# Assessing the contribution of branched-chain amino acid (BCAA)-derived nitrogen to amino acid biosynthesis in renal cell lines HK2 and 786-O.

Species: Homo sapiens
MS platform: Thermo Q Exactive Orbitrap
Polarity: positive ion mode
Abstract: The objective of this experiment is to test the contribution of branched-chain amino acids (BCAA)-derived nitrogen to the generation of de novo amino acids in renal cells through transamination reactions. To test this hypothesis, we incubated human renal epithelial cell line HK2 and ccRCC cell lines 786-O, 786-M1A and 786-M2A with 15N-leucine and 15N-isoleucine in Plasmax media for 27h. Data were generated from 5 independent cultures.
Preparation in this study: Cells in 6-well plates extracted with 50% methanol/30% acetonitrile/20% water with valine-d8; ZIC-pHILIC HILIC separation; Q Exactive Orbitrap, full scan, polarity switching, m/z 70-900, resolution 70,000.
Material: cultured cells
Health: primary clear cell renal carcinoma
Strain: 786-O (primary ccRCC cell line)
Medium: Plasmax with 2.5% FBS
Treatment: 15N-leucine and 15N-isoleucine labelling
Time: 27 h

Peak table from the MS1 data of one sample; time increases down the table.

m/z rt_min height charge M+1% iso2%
212.080 6.62 9.0e4 - - -
127.086 6.62 8.8e4 - - -
88.075 6.64 4.4e5 - - -
261.090 6.64 1.2e5 - - -
314.778 6.64 1.2e5 - - -
300.201 6.64 1.0e5 - - -
148.096 6.64 1.0e5 - - -
483.407 6.64 9.0e4 - - -
221.138 6.64 8.7e4 - - -
212.060 6.64 8.0e4 - - -
212.105 6.66 2.2e5 - - -
212.127 6.66 1.5e5 - - -
439.381 6.66 1.1e5 - - -
170.117 6.66 9.3e4 - - -
538.161 6.68 1.3e5 1 28 -
235.153 6.68 1.1e5 - - -
290.001 6.68 9.3e4 - - -
508.005 6.68 9.1e4 - - -
167.106 6.68 8.7e4 - - -
141.091 6.68 8.3e4 - - -
151.032 6.68 8.1e4 - - -
177.112 6.68 8.0e4 - - -
570.455 6.70 2.0e5 - - -
313.982 6.70 1.5e5 - - -
128.107 6.70 1.4e5 - - -
341.007 6.70 1.4e5 - - -
229.154 6.70 1.0e5 - - -
364.341 6.70 9.9e4 - - -
164.929 6.70 8.9e4 - - -
262.143 6.70 8.8e4 - - -
163.053 6.70 8.5e4 - - -
212.080 6.70 8.5e4 - - -
136.075 6.72 9.1e5 - - -
132.102 6.72 1.1e5 - - -
158.980 6.72 8.7e4 - - -
98.984 6.74 4.4e5 - - -
214.098 6.74 2.6e5 - - -
114.127 6.74 2.2e5 - - -
165.113 6.74 1.1e5 - - -
151.111 6.74 8.9e4 - - -
